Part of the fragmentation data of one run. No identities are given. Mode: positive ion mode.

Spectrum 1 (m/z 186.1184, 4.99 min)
(56.916 12)
(62.930 151)
(63.032 12)
(74.097 19)
(84.960 83)
(88.022 55)
(103.956 96)
(121.966 1000)
(122.964 33)
(144.983 162)
(162.993 449)
(163.988 90)
(186.118 123)

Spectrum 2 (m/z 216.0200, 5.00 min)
(59.051 21)
(63.058 14)
(66.021 17)
(80.948 86)
(88.021 18)
(90.977 18)
(133.927 179)
(148.978 42)
(149.941 31)
(151.938 377)
(155.104 26)
(160.978 47)
(162.994 84)
(164.993 27)
(174.955 36)
(193.004 1000)
(194.008 36)
(216.021 85)

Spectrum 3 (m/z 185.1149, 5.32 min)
(62.930 47)
(84.960 280)
(102.970 49)
(103.956 48)
(114.957 54)
(115.964 39)
(116.972 51)
(120.965 140)
(121.966 506)
(132.967 40)
(143.981 51)
(143.997 36)
(144.983 94)
(152.955 13)
(161.970 12)
(162.008 50)
(162.993 211)
(185.115 1000)

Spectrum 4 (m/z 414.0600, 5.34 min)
(90.977 25)
(158.097 37)
(160.112 32)
(256.097 224)
(268.097 612)
(268.124 43)
(269.099 31)
(273.037 32)
(286.107 120)
(326.047 96)
(329.034 289)
(342.043 227)
(344.023 36)
(370.074 1000)
(371.077 112)
(374.032 27)
(374.071 292)
(414.064 503)

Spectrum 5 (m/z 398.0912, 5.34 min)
(237.968 18)
(254.191 16)
(258.081 94)
(276.091 196)
(293.203 20)
(298.076 117)
(316.085 523)
(317.088 23)
(328.086 65)
(334.096 159)
(360.077 37)
(370.061 108)
(388.073 23)
(398.092 1000)

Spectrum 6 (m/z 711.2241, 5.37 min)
(126.020 17)
(131.044 18)
(276.091 77)
(316.086 120)
(334.096 21)
(370.062 30)
(398.092 1000)
(399.097 96)
(407.436 20)
(416.102 242)
(596.294 20)
(609.696 21)

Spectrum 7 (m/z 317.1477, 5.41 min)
(214.114 11)
(268.097 110)
(269.100 254)
(270.103 1000)
(271.106 192)
(286.107 36)
(287.111 101)
(288.113 354)
(289.116 70)

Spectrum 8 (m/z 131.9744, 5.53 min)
(62.930 433)
(72.938 676)
(87.004 268)
(88.004 1000)
(89.002 511)
(89.940 49)
(90.903 123)
(90.948 264)
(97.010 452)
(98.007 284)
(99.013 50)
(103.956 49)
(113.964 484)
(114.966 52)
(115.964 249)
(117.960 102)
(121.966 392)
(131.975 188)

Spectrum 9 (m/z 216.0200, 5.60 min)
(80.948 105)
(92.901 35)
(131.930 21)
(132.955 34)
(133.927 221)
(148.977 67)
(150.966 34)
(150.977 22)
(151.938 519)
(160.978 38)
(162.994 108)
(169.949 21)
(193.003 1000)
(216.020 92)

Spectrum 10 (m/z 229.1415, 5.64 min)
(205.999 82)
(229.141 1000)

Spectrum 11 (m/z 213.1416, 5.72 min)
(88.076 94)
(90.903 141)
(129.048 39)
(130.958 45)
(131.930 503)
(131.974 34)
(145.043 101)
(148.969 200)
(149.941 1000)
(162.993 125)
(167.952 32)
(172.957 118)
(173.001 96)
(179.101 30)
(191.024 51)
(195.131 47)
(197.111 31)
(213.142 343)

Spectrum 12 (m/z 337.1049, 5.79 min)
(162.954 11)
(178.911 10)
(218.006 11)
(337.104 1000)

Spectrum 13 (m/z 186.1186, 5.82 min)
(62.930 113)
(84.960 39)
(88.022 14)
(103.956 90)
(107.919 11)
(116.107 11)
(121.966 1000)
(122.964 25)
(144.982 182)
(162.993 284)
(163.989 65)
(186.119 108)

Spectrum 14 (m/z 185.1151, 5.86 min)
(60.958 7)
(62.930 56)
(84.960 190)
(102.971 33)
(103.956 67)
(114.956 42)
(115.964 11)
(116.972 11)
(120.965 158)
(121.966 670)
(132.967 17)
(143.982 38)
(143.997 34)
(144.983 138)
(152.955 15)
(162.008 18)
(162.993 176)
(185.115 1000)

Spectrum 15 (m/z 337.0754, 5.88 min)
(69.045 35)
(337.074 1000)

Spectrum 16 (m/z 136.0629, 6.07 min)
(54.948 266)
(67.041 91)
(70.942 970)
(85.052 773)
(88.952 159)
(95.036 97)
(111.968 699)
(113.047 1000)
(114.019 82)
(121.000 78)
(125.867 72)
(129.979 183)
(136.062 529)

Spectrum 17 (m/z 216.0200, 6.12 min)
(80.948 155)
(90.977 28)
(92.900 33)
(133.927 192)
(148.977 117)
(149.941 30)
(150.943 22)
(150.966 35)
(151.938 388)
(157.027 25)
(160.978 29)
(162.993 39)
(164.991 23)
(169.950 23)
(174.954 22)
(193.004 1000)
(194.008 24)
(216.020 93)

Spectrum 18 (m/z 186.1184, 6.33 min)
(62.930 114)
(84.960 21)
(103.955 82)
(120.965 11)
(121.966 1000)
(122.964 20)
(144.982 198)
(162.993 272)
(163.988 65)
(186.118 107)

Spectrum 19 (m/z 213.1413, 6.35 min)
(88.076 76)
(90.904 127)
(121.958 31)
(129.048 99)
(130.958 90)
(131.930 531)
(131.975 22)
(145.042 187)
(148.944 26)
(148.968 160)
(149.941 1000)
(162.993 147)
(172.956 104)
(172.977 23)
(173.002 87)
(191.024 25)
(195.132 32)
(213.142 332)

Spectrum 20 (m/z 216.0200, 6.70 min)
(80.948 267)
(90.977 26)
(92.900 28)
(123.120 23)
(132.954 26)
(133.927 145)
(134.954 22)
(148.977 83)
(150.966 44)
(151.938 411)
(160.977 37)
(162.993 83)
(164.991 28)
(174.955 33)
(193.004 1000)
(216.020 36)

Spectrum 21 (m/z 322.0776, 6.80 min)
(57.077 21)
(64.978 26)
(281.050 117)
(283.030 125)
(299.062 1000)
(299.093 52)
(300.062 115)
(301.931 27)

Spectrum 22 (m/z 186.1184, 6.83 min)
(62.930 108)
(88.022 10)
(103.956 96)
(121.966 1000)
(122.964 33)
(144.982 173)
(162.993 235)
(163.987 52)
(186.119 120)

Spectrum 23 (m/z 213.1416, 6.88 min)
(88.076 76)
(90.904 114)
(121.958 86)
(122.878 21)
(129.048 104)
(130.959 109)
(131.930 492)
(145.044 124)
(148.969 224)
(149.941 1000)
(162.993 84)
(167.951 35)
(172.957 110)
(172.977 23)
(173.001 35)
(195.132 86)
(197.111 22)
(213.142 458)

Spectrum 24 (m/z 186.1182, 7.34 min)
(62.929 88)
(88.022 19)
(103.956 83)
(121.966 1000)
(122.964 33)
(144.982 198)
(145.980 11)
(162.993 194)
(163.987 55)
(186.118 103)

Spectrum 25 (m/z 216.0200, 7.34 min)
(68.091 17)
(80.948 506)
(83.086 20)
(90.977 169)
(101.020 19)
(133.929 175)
(148.977 74)
(150.965 31)
(151.939 366)
(160.977 27)
(162.993 88)
(164.992 22)
(174.956 18)
(193.004 1000)
(216.019 68)

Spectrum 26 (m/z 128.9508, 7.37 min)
(55.935 32)
(59.931 23)
(72.938 47)
(77.001 187)
(85.007 203)
(86.007 1000)
(88.076 100)
(88.932 33)
(88.952 22)
(89.060 33)
(90.948 23)
(95.012 129)
(106.943 30)
(106.963 27)
(111.968 389)
(112.967 35)
(124.953 24)
(128.952 49)

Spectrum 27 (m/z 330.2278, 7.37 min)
(64.978 13)
(84.081 56)
(90.977 23)
(137.009 14)
(153.003 170)
(155.019 205)
(171.014 1000)
(172.015 30)
(212.177 15)
(221.104 73)
(223.119 84)
(226.878 23)
(239.113 306)
(244.912 16)
(266.874 28)
(284.883 22)
(286.041 15)
(307.212 169)

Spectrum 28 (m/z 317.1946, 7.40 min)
(90.977 86)
(93.086 57)
(102.072 70)
(153.004 84)
(155.020 89)
(169.036 84)
(171.014 324)
(185.030 1000)
(215.938 67)
(303.977 69)
(317.196 517)

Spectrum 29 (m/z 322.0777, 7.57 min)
(64.978 15)
(91.058 14)
(267.000 19)
(281.051 118)
(283.031 131)
(284.032 14)
(299.062 1000)
(300.062 130)

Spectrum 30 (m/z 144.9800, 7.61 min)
(62.930 216)
(80.940 10)
(103.956 222)
(121.966 1000)
(122.970 12)
(131.962 19)
(144.982 38)

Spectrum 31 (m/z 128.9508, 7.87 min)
(55.935 49)
(59.931 40)
(67.004 30)
(68.919 34)
(68.944 32)
(72.938 37)
(77.002 169)
(85.007 346)
(86.007 1000)
(88.076 180)
(95.012 48)
(111.969 316)
(112.967 68)
(128.952 71)

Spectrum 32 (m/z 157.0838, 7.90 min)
(72.937 12)
(74.938 331)
(92.948 123)
(102.091 38)
(113.963 12)
(115.964 1000)
(116.972 15)
(133.975 281)
(157.084 163)

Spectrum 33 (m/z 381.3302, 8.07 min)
(71.086 28)
(129.048 163)
(145.043 206)
(363.317 44)
(365.300 41)
(381.330 1000)

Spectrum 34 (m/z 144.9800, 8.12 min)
(62.930 218)
(80.940 10)
(103.956 237)
(121.966 1000)
(122.970 13)
(131.962 17)
(144.982 39)

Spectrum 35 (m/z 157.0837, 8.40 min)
(54.063 11)
(73.938 13)
(74.097 27)
(74.938 356)
(92.107 13)
(92.948 120)
(102.092 79)
(115.964 1000)
(133.975 256)
(157.084 329)

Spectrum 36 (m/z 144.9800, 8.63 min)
(62.930 221)
(103.956 251)
(121.966 1000)
(122.970 14)
(131.962 17)
(144.982 36)

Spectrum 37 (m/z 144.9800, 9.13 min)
(62.930 221)
(103.956 279)
(121.966 1000)
(122.970 14)
(131.962 21)
(144.982 40)

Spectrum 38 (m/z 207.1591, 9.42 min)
(80.948 113)
(90.903 21)
(115.964 1000)
(118.915 19)
(133.157 21)
(133.975 270)
(156.990 23)
(165.991 43)
(174.094 21)
(184.002 104)

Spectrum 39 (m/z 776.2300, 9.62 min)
(73.047 507)
(91.057 1000)
(149.045 158)
(167.056 346)
(223.064 426)
(225.043 255)
(268.979 56)
(281.051 114)
(285.010 517)
(297.082 101)
(299.062 815)
(300.062 103)
(355.070 904)
(356.072 92)
(359.029 514)
(371.102 264)
(415.039 48)
(429.090 138)

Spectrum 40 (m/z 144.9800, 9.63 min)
(62.929 188)
(103.956 169)
(121.966 1000)
(122.970 12)
(131.962 11)
(144.982 49)

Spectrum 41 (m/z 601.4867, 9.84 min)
(78.082 45)
(91.912 87)
(197.011 80)
(198.991 83)
(213.007 342)
(214.986 444)
(229.002 1000)
(230.003 70)
(230.980 92)
(232.997 108)
(247.013 290)
(267.091 63)
(276.155 52)
(276.253 48)
(601.487 99)

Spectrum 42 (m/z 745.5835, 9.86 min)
(91.911 70)
(215.148 68)
(240.983 627)
(254.963 1000)
(254.999 963)
(255.998 87)
(256.978 404)
(268.979 444)
(270.995 305)
(272.973 155)
(274.990 135)
(277.226 79)
(325.077 536)
(339.093 163)
(409.172 157)
(493.268 100)
(676.899 83)
(742.155 81)

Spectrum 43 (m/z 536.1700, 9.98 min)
(73.047 128)
(91.057 187)
(149.045 210)
(167.056 414)
(195.971 29)
(221.085 28)
(223.065 52)
(225.044 60)
(239.096 73)
(263.959 35)
(281.051 120)
(283.031 47)
(299.062 1000)
(300.062 134)
(344.977 108)
(359.029 81)
(415.037 84)
(503.106 16)

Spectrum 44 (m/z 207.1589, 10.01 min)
(103.904 15)
(115.964 1000)
(116.972 31)
(133.975 290)
(142.975 21)
(152.070 20)
(156.991 64)
(165.992 77)
(184.002 139)

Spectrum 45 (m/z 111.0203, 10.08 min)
(69.045 1000)
(83.061 19)
(88.004 97)
(91.914 18)
(93.090 16)
(97.010 18)
(107.977 17)

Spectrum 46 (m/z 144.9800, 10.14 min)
(62.930 182)
(103.956 204)
(121.966 1000)
(122.970 12)
(131.962 16)
(144.982 40)

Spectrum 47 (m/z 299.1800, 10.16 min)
(57.949 55)
(162.998 137)
(188.869 67)
(253.177 113)
(299.182 1000)

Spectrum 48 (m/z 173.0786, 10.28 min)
(59.050 36)
(90.977 259)
(150.975 228)
(173.079 1000)

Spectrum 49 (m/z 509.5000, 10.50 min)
(173.784 53)
(232.837 57)
(253.264 330)
(254.248 910)
(255.250 96)
(271.275 214)
(281.296 435)
(282.279 1000)
(299.307 131)
(310.313 67)

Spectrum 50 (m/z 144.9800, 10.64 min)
(62.930 207)
(103.956 281)
(121.966 1000)
(122.970 14)
(131.962 21)
(144.982 41)

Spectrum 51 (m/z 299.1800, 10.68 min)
(53.004 60)
(98.031 67)
(129.078 68)
(162.998 261)
(202.893 69)
(299.183 1000)

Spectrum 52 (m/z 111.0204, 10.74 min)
(65.055 17)
(69.045 1000)
(70.065 22)
(74.912 18)
(88.005 45)
(90.970 20)
(93.045 21)
(97.010 20)
(102.853 20)

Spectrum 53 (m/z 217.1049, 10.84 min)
(80.948 247)
(90.977 39)
(95.973 28)
(99.906 20)
(134.073 25)
(136.098 20)
(148.978 24)
(162.993 24)
(193.003 332)
(194.007 45)
(195.002 335)
(217.105 1000)

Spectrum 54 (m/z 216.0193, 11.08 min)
(53.017 13)
(80.948 96)
(83.086 21)
(87.978 18)
(123.981 15)
(134.073 71)
(148.977 84)
(160.978 60)
(162.993 96)
(193.004 1000)
(216.019 60)

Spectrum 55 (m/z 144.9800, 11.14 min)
(62.929 227)
(80.940 10)
(103.956 309)
(121.966 1000)
(122.970 12)
(131.962 24)
(144.982 41)

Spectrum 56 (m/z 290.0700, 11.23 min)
(125.997 85)
(150.993 77)
(163.017 98)
(166.957 53)
(166.970 129)
(265.043 229)
(266.998 68)
(267.060 1000)
(268.064 55)
(279.697 54)

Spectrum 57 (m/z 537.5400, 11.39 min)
(58.483 33)
(64.676 39)
(69.402 35)
(73.760 35)
(74.713 30)
(162.576 35)
(281.295 295)
(282.279 1000)
(299.306 153)

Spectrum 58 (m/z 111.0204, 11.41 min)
(56.000 11)
(69.045 1000)
(70.065 28)
(91.910 17)
(91.915 11)
(93.045 12)
(97.010 44)

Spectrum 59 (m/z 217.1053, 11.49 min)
(80.948 130)
(113.131 21)
(132.944 24)
(134.074 113)
(142.851 22)
(148.977 51)
(150.975 84)
(162.993 105)
(164.991 114)
(193.004 627)
(194.007 139)
(195.002 637)
(217.105 1000)

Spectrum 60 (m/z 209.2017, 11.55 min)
(69.045 39)
(101.076 19)
(117.960 116)
(131.099 21)
(135.971 37)
(209.202 1000)

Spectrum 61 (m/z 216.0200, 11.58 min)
(80.948 41)
(83.086 24)
(87.978 12)
(134.074 67)
(148.977 77)
(160.978 63)
(162.993 140)
(164.093 12)
(174.994 21)
(193.004 1000)
(194.007 17)
(210.203 10)
(216.020 100)

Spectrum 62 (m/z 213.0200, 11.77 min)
(62.929 28)
(130.966 14)
(144.982 28)
(145.043 12)
(148.977 271)
(162.993 1000)
(163.997 22)
(172.988 14)
(186.009 34)
(189.009 41)
(191.024 304)
(213.020 445)

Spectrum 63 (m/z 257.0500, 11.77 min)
(144.982 32)
(148.977 54)
(150.975 40)
(160.977 38)
(162.993 1000)
(164.991 47)
(174.993 26)
(186.009 28)
(189.009 29)
(193.004 660)
(193.022 88)
(206.018 30)
(213.020 183)
(225.020 61)
(233.036 31)
(233.071 165)
(234.075 28)
(235.069 46)

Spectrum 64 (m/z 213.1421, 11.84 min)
(90.903 97)
(121.957 102)
(129.048 229)
(130.933 58)
(131.028 56)
(131.930 350)
(139.967 25)
(145.043 288)
(148.944 31)
(148.978 43)
(149.941 586)
(162.993 211)
(172.957 55)
(179.100 73)
(191.024 24)
(195.131 245)
(197.110 110)
(213.142 1000)

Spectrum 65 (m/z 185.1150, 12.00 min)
(62.930 58)
(84.960 1000)
(102.970 165)
(103.956 49)
(114.957 126)
(115.964 89)
(116.972 121)
(120.965 414)
(121.966 610)
(125.986 61)
(132.966 101)
(143.981 127)
(143.997 144)
(144.982 130)
(152.955 56)
(162.008 147)
(162.993 228)
(185.115 444)

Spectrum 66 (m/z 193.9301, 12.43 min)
(58.066 297)
(111.969 383)
(113.964 51)
(129.979 177)
(135.044 1000)
(141.971 63)
(153.027 59)
(170.007 88)
(170.914 199)
(170.974 57)
(171.038 188)
(176.972 66)
(188.925 452)
(193.930 220)

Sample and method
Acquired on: Q Exactive
Study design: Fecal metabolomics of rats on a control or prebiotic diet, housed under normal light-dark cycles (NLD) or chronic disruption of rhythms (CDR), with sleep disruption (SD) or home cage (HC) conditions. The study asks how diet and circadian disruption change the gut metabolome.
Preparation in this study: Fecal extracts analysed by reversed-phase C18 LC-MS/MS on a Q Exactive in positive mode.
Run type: standard
Data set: ONR Primary - Rat - fecal
MassIVE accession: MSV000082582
